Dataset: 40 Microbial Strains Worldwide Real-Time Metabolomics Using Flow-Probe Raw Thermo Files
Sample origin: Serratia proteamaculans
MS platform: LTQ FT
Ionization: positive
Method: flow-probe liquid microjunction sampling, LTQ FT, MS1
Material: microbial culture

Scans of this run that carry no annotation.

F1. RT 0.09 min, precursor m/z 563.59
239.07 / 5, 251.17 / 5, 280.07 / 20, 306.12 / 30, 307.14 / 5, 409.18 / 7, 476.27 / 6, 545.31 / 100, 546.30 / 28

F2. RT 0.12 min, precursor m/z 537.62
262.09 / 5, 280.11 / 52, 281.11 / 7, 409.14 / 5, 450.28 / 6, 519.27 / 100, 520.28 / 28

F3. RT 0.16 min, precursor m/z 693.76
357.25 / 4, 360.26 / 6, 365.25 / 6, 375.24 / 100, 376.29 / 22, 377.27 / 43, 378.25 / 58, 379.29 / 16, 393.22 / 35, 394.29 / 10, 395.27 / 18, 396.28 / 22, 397.27 / 9, 411.25 / 68, 412.24 / 15, 419.32 / 52, 420.32 / 12, 429.27 / 5, 551.47 / 6, 657.35 / 85, 658.37 / 31, 674.38 / 84, 675.41 / 85, 676.41 / 28, 677.45 / 4

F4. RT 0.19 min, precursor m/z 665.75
333.22 / 12, 347.24 / 8, 351.24 / 100, 352.26 / 17, 365.24 / 6, 369.23 / 36, 370.22 / 7, 383.20 / 9, 419.30 / 6, 629.29 / 12, 630.26 / 6, 646.37 / 9, 647.35 / 74, 648.38 / 21

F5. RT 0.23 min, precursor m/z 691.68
359.28 / 12, 377.28 / 100, 378.28 / 20, 395.25 / 39, 396.28 / 6, 549.42 / 30, 550.45 / 9, 672.22 / 4, 673.33 / 50, 674.30 / 18

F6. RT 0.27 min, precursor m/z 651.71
333.26 / 10, 351.28 / 78, 352.27 / 15, 369.24 / 29, 370.25 / 5, 377.25 / 39, 378.25 / 9, 395.27 / 16, 632.39 / 10, 633.36 / 100, 634.37 / 25

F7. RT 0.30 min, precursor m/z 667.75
283.23 / 5, 311.29 / 8, 334.27 / 6, 339.29 / 5, 348.19 / 5, 349.23 / 82, 350.28 / 19, 351.26 / 40, 352.26 / 49, 353.22 / 8, 367.21 / 26, 368.23 / 7, 369.25 / 15, 370.26 / 18, 375.27 / 17, 385.21 / 51, 386.33 / 10, 393.28 / 15, 403.30 / 5, 411.28 / 10, 419.31 / 44, 420.33 / 14, 630.26 / 13, 631.32 / 93, 632.32 / 30, 648.35 / 100, 649.38 / 89, 650.40 / 31

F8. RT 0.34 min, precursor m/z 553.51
296.10 / 4, 425.20 / 19, 507.20 / 4, 508.12 / 5, 509.18 / 6, 522.30 / 8, 523.22 / 11, 534.21 / 28, 535.21 / 100, 536.17 / 29, 538.03 / 4, 543.20 / 6, 544.53 / 6

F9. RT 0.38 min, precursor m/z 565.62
280.07 / 27, 281.12 / 9, 306.15 / 8, 307.16 / 10, 308.10 / 25, 309.10 / 4, 409.17 / 4, 478.28 / 5, 546.30 / 59, 547.31 / 100, 548.32 / 29

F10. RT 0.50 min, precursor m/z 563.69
239.01 / 4, 251.14 / 4, 280.07 / 22, 306.12 / 27, 307.14 / 5, 409.16 / 7, 476.24 / 7, 545.28 / 100, 546.27 / 31

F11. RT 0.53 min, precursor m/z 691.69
359.30 / 14, 377.24 / 100, 378.23 / 22, 395.26 / 39, 396.26 / 7, 549.39 / 24, 550.36 / 8, 673.28 / 50, 674.25 / 20

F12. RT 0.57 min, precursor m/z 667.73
283.24 / 7, 311.25 / 10, 334.30 / 7, 339.26 / 5, 349.25 / 81, 350.30 / 15, 351.28 / 40, 352.28 / 52, 353.27 / 9, 367.25 / 26, 368.24 / 6, 369.25 / 17, 370.25 / 18, 375.26 / 17, 376.24 / 5, 385.25 / 52, 386.26 / 10, 393.23 / 12, 403.31 / 4, 411.24 / 12, 419.32 / 41, 420.36 / 13, 630.33 / 14, 631.37 / 95, 632.41 / 28, 648.32 / 100, 649.35 / 93, 650.39 / 26

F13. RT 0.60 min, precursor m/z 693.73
357.29 / 4, 359.29 / 5, 360.27 / 5, 365.34 / 5, 375.28 / 89, 376.29 / 20, 377.31 / 57, 378.29 / 67, 379.29 / 18, 393.22 / 33, 394.30 / 9, 395.29 / 22, 396.29 / 24, 397.30 / 9, 411.28 / 61, 412.26 / 14, 419.32 / 51, 420.34 / 12, 429.40 / 5, 551.45 / 6, 657.34 / 79, 658.33 / 29, 673.35 / 7, 674.39 / 100, 675.42 / 73, 676.41 / 28

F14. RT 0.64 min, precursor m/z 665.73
333.20 / 12, 347.22 / 7, 351.26 / 100, 352.25 / 19, 365.22 / 5, 369.22 / 36, 370.25 / 7, 383.21 / 7, 419.32 / 6, 629.31 / 13, 630.32 / 4, 646.31 / 8, 647.35 / 71, 648.37 / 20

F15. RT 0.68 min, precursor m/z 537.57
262.05 / 5, 280.10 / 54, 281.10 / 7, 409.14 / 4, 450.32 / 6, 519.26 / 100, 520.29 / 29

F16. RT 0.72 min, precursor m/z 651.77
333.29 / 8, 351.22 / 71, 352.32 / 16, 369.32 / 25, 370.29 / 6, 377.25 / 32, 378.34 / 9, 395.33 / 13, 632.40 / 18, 633.35 / 100, 634.39 / 30

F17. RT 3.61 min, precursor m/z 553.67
295.96 / 6, 425.09 / 18, 534.21 / 13, 535.21 / 100, 536.18 / 31

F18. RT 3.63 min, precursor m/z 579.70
321.99 / 6, 425.19 / 29, 426.10 / 5, 451.07 / 14, 560.25 / 6, 561.20 / 100, 562.24 / 27

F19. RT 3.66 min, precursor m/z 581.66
296.14 / 5, 298.14 / 4, 324.10 / 13, 419.12 / 5, 425.14 / 15, 426.07 / 15, 427.13 / 6, 452.21 / 4, 453.29 / 6, 562.30 / 64, 563.31 / 100, 564.24 / 30

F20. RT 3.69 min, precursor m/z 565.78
280.10 / 28, 281.09 / 8, 306.13 / 7, 307.18 / 10, 308.13 / 26, 478.30 / 7, 546.28 / 55, 547.31 / 100, 548.32 / 27

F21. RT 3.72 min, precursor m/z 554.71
295.99 / 8, 298.11 / 5, 425.06 / 15, 535.24 / 100, 536.25 / 44, 537.23 / 21

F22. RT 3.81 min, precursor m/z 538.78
262.05 / 4, 280.08 / 56, 281.10 / 9, 450.26 / 6, 519.28 / 100, 520.28 / 31, 521.30 / 6

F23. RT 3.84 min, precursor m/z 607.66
306.10 / 4, 324.10 / 22, 451.14 / 15, 452.12 / 13, 453.14 / 24, 493.98 / 4, 576.28 / 4, 588.25 / 41, 589.30 / 100, 590.29 / 35

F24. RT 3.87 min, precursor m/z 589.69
288.05 / 4, 306.11 / 50, 307.14 / 8, 435.20 / 16, 502.33 / 5, 571.32 / 100, 572.31 / 33

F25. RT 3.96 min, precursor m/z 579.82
322.16 / 5, 425.12 / 24, 426.17 / 8, 451.14 / 11, 549.22 / 5, 560.45 / 5, 561.23 / 100, 562.24 / 35

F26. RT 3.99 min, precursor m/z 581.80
324.09 / 13, 425.14 / 9, 426.27 / 8, 427.12 / 5, 453.17 / 5, 562.26 / 63, 563.26 / 100, 564.26 / 34

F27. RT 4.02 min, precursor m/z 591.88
306.12 / 28, 307.13 / 11, 308.14 / 23, 435.20 / 6, 436.22 / 4, 437.21 / 7, 504.32 / 6, 572.35 / 27, 573.36 / 100, 574.35 / 33

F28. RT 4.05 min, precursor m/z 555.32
296.04 / 4, 298.09 / 15, 425.10 / 7, 426.12 / 10, 427.16 / 8, 511.28 / 4, 524.16 / 4, 525.20 / 6, 536.19 / 100, 537.26 / 71, 538.26 / 23

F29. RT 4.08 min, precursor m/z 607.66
324.11 / 13, 451.13 / 18, 452.11 / 18, 453.15 / 25, 454.18 / 6, 493.99 / 5, 588.25 / 36, 589.28 / 100, 590.28 / 26

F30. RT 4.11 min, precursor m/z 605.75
322.02 / 6, 451.13 / 55, 452.10 / 8, 537.31 / 5, 543.33 / 4, 559.11 / 5, 574.32 / 5, 575.19 / 5, 586.18 / 9, 587.25 / 100, 588.26 / 28

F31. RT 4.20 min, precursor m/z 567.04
280.15 / 24, 281.14 / 5, 308.16 / 29, 309.17 / 6, 478.32 / 6, 547.33 / 100, 548.33 / 40, 549.33 / 8

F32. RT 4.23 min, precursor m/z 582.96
280.15 / 5, 298.20 / 8, 324.11 / 9, 325.06 / 7, 326.13 / 7, 426.16 / 4, 427.18 / 6, 454.28 / 7, 537.12 / 32, 552.23 / 7, 553.34 / 5, 563.37 / 17, 564.23 / 100, 565.24 / 58

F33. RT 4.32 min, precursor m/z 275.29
126.80 / 29, 168.78 / 32, 190.78 / 6, 215.00 / 9, 228.90 / 18, 246.95 / 68, 256.79 / 100, 258.02 / 12

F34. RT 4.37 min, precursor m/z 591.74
306.07 / 31, 307.13 / 11, 308.13 / 23, 435.23 / 6, 436.21 / 5, 437.23 / 7, 504.30 / 6, 572.32 / 29, 573.33 / 100, 574.32 / 32

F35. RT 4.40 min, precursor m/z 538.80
262.05 / 5, 280.10 / 54, 281.11 / 9, 450.27 / 6, 519.25 / 100, 520.29 / 32, 521.27 / 6

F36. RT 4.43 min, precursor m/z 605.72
322.13 / 7, 451.14 / 56, 452.14 / 8, 574.28 / 5, 575.28 / 7, 586.28 / 15, 587.24 / 100, 588.24 / 34

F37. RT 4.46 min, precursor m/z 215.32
96.80 / 9, 108.82 / 6, 126.81 / 34, 168.89 / 100, 186.92 / 8, 196.90 / 10

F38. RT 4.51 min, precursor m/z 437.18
240.16 / 17, 247.08 / 7, 266.22 / 27, 274.99 / 9, 276.10 / 7, 306.22 / 22, 307.21 / 10, 308.23 / 19, 317.07 / 6, 355.13 / 8, 364.15 / 6, 365.01 / 9, 369.08 / 6, 377.10 / 7, 390.11 / 6, 391.10 / 11, 392.12 / 12, 393.18 / 17, 400.08 / 7, 401.04 / 6, 407.06 / 7, 409.08 / 6, 418.07 / 50, 419.09 / 100, 420.20 / 15, 427.15 / 8, 427.76 / 9, 428.34 / 5

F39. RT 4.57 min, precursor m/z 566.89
280.12 / 22, 281.15 / 4, 308.13 / 29, 309.14 / 5, 478.28 / 6, 547.33 / 100, 548.33 / 32, 549.31 / 9

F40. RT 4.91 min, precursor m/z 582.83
298.07 / 5, 324.11 / 12, 425.11 / 8, 427.05 / 5, 453.20 / 5, 551.22 / 5, 563.26 / 100, 564.22 / 33, 565.28 / 13

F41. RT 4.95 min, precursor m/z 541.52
238.11 / 4, 240.09 / 82, 258.09 / 11, 266.09 / 49, 276.07 / 15, 284.12 / 16, 302.10 / 13, 345.09 / 22, 477.19 / 4, 495.23 / 10, 496.23 / 4, 497.22 / 7, 503.22 / 4, 504.29 / 6, 505.26 / 12, 507.21 / 7, 510.22 / 6, 511.29 / 6, 512.85 / 6, 515.21 / 13, 516.26 / 7, 522.30 / 28, 523.25 / 100, 524.29 / 13, 525.25 / 12, 526.30 / 8, 531.16 / 20, 532.07 / 9

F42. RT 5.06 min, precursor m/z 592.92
306.14 / 26, 307.17 / 7, 308.16 / 36, 309.15 / 5, 437.22 / 7, 504.36 / 6, 573.37 / 100, 574.38 / 41, 575.34 / 33

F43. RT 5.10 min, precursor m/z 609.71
324.11 / 21, 325.07 / 10, 326.21 / 10, 349.18 / 7, 352.32 / 5, 405.12 / 6, 452.27 / 4, 453.11 / 10, 454.19 / 10, 533.19 / 22, 534.28 / 5, 548.25 / 6, 549.20 / 5, 550.61 / 4, 563.12 / 92, 564.16 / 27, 565.49 / 5, 566.38 / 6, 578.23 / 14, 579.31 / 22, 580.37 / 8, 590.29 / 81, 591.31 / 100, 592.29 / 31, 593.38 / 6, 594.09 / 8, 599.51 / 12, 600.55 / 4

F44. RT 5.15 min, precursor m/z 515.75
240.06 / 100, 241.06 / 10, 258.07 / 8, 276.05 / 28, 345.07 / 7, 387.16 / 5, 469.19 / 9, 487.16 / 9, 497.24 / 65, 498.21 / 14

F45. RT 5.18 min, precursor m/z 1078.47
555.42 / 13, 563.36 / 17, 581.41 / 100, 849.36 / 5, 917.22 / 10, 1047.27 / 5, 1059.51 / 61, 1060.32 / 10

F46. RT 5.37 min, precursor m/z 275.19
126.88 / 27, 168.78 / 32, 214.92 / 8, 228.93 / 18, 246.96 / 61, 256.79 / 100

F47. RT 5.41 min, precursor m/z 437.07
240.06 / 69, 241.24 / 5, 266.12 / 100, 267.17 / 12, 288.19 / 5, 306.09 / 51, 307.13 / 25, 308.20 / 31, 317.06 / 5, 355.17 / 6, 364.20 / 5, 365.17 / 4, 375.18 / 4, 390.16 / 6, 391.05 / 6, 392.19 / 8, 393.21 / 13, 401.24 / 4, 406.09 / 5, 409.12 / 4, 410.11 / 5, 418.14 / 70, 419.13 / 97, 420.19 / 12, 421.61 / 5, 426.65 / 6, 427.23 / 9, 427.95 / 7

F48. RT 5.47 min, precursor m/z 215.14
96.75 / 6, 108.81 / 4, 126.80 / 28, 168.92 / 100, 186.92 / 8, 196.91 / 16

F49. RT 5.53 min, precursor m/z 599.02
323.30 / 21, 324.34 / 6, 341.26 / 7, 351.28 / 5, 470.23 / 5, 507.96 / 5, 516.97 / 10, 551.95 / 6, 553.28 / 8, 554.24 / 8, 555.16 / 6, 568.21 / 17, 569.13 / 9, 579.39 / 79, 580.23 / 100, 581.28 / 27, 582.61 / 16

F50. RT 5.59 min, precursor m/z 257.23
139.90 / 64, 168.91 / 100, 184.97 / 7, 186.97 / 13, 188.90 / 6, 196.97 / 33, 210.07 / 5, 211.05 / 15, 213.03 / 9, 214.08 / 10, 214.93 / 44, 228.05 / 8, 228.87 / 62, 238.08 / 29, 238.98 / 67, 240.12 / 16

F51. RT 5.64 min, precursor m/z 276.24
105.92 / 5, 126.97 / 6, 129.03 / 8, 147.00 / 7, 168.84 / 6, 207.10 / 5, 216.11 / 6, 221.04 / 9, 229.08 / 8, 230.05 / 12, 231.14 / 8, 232.17 / 12, 233.14 / 22, 235.09 / 5, 238.95 / 5, 247.12 / 17, 248.01 / 25, 249.08 / 14, 250.03 / 6, 251.22 / 14, 254.99 / 5, 257.04 / 66, 258.03 / 100, 259.01 / 58, 260.10 / 6, 261.14 / 7, 265.99 / 5, 266.60 / 8
